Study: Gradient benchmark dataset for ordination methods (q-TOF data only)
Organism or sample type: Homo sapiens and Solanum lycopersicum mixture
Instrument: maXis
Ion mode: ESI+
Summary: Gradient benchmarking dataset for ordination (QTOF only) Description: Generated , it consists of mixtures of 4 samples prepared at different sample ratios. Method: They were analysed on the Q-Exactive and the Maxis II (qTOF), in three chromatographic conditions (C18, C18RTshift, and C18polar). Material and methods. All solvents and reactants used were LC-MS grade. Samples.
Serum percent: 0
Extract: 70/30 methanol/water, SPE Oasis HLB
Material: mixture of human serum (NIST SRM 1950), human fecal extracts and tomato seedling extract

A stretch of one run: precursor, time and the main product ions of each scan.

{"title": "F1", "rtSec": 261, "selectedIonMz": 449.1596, "peaks": [[110.067, 9], [180.104, 9], [185.130, 11], [251.180, 11], [253.199, 11], [258.031, 22], [281.230, 10], [286.026, 100], [287.028, 13], [288.022, 20], [299.237, 12], [305.210, 9], [318.054, 17], [320.039, 8]]}

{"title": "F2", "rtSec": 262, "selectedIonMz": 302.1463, "peaks": [[119.077, 5], [122.063, 4], [129.066, 10], [137.056, 5], [151.037, 4], [175.037, 100], [176.040, 15], [189.167, 7], [214.092, 4], [217.047, 11], [285.013, 4]]}

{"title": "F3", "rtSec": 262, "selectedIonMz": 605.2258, "peaks": [[180.103, 3], [285.187, 3], [315.048, 11], [316.056, 4], [329.081, 3], [330.101, 4], [339.227, 4], [406.083, 6], [407.100, 5], [434.126, 4], [479.123, 9], [480.130, 100], [481.134, 22], [482.139, 6]]}

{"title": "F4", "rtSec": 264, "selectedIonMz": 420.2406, "peaks": [[130.064, 39], [131.071, 4], [164.070, 4], [166.087, 33], [180.102, 11], [185.108, 8], [235.125, 5], [249.139, 4], [255.150, 16], [277.135, 5], [280.116, 6], [295.145, 100], [296.148, 24], [297.158, 6]]}

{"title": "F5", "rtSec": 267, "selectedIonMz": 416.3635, "peaks": [[124.111, 7], [126.127, 9], [145.103, 7], [147.116, 14], [159.116, 10], [161.132, 100], [162.136, 15], [173.130, 8], [255.211, 78], [256.215, 12], [273.221, 87], [274.225, 20], [398.343, 84], [399.345, 25]]}

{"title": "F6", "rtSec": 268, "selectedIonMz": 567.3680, "peaks": [[126.091, 3], [156.070, 3], [180.101, 100], [181.103, 11], [220.098, 5], [247.087, 4], [257.171, 3], [305.183, 4], [527.270, 4], [527.333, 60], [528.339, 23], [541.133, 5], [565.280, 4], [565.370, 4]]}

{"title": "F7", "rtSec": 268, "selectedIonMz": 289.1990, "peaks": [[199.087, 41], [200.090, 18], [213.101, 57], [214.109, 17], [227.116, 23], [228.124, 60], [229.133, 18], [231.150, 20], [243.149, 100], [244.153, 21], [257.165, 46], [258.173, 76], [259.145, 36], [259.177, 18]]}

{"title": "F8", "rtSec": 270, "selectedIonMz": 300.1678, "peaks": [[103.054, 10], [105.065, 5], [112.074, 5], [131.049, 9], [138.090, 5], [141.069, 86], [142.072, 10], [169.064, 100], [170.068, 12], [187.076, 13], [197.058, 17], [198.064, 6], [215.073, 32], [216.068, 5]]}

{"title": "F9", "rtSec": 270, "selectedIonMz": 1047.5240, "peaks": [[145.050, 7], [163.059, 9], [295.101, 11], [297.220, 5], [315.233, 15], [325.116, 8], [393.278, 4], [411.292, 12], [412.290, 4], [429.301, 100], [430.303, 27], [431.305, 4], [591.351, 26], [592.358, 8]]}

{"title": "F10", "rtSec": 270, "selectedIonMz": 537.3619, "peaks": [[110.070, 31], [156.077, 100], [157.082, 5], [161.136, 5], [213.164, 5], [337.255, 9], [338.258, 5], [492.320, 30], [493.324, 13], [510.328, 21], [511.334, 7], [528.340, 15], [529.348, 6], [537.354, 6]]}

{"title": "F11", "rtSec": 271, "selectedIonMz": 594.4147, "peaks": [[84.078, 11], [93.068, 6], [107.084, 19], [109.101, 6], [119.086, 6], [135.115, 10], [144.101, 32], [147.116, 7], [161.131, 7], [288.143, 10], [304.140, 44], [305.145, 7], [306.154, 100], [307.158, 16]]}

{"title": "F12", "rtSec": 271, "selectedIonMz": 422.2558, "peaks": [[108.080, 6], [126.092, 3], [130.064, 100], [131.068, 9], [150.091, 5], [168.101, 43], [169.105, 3], [180.102, 34], [181.105, 5], [275.176, 3], [293.187, 8], [295.144, 3]]}
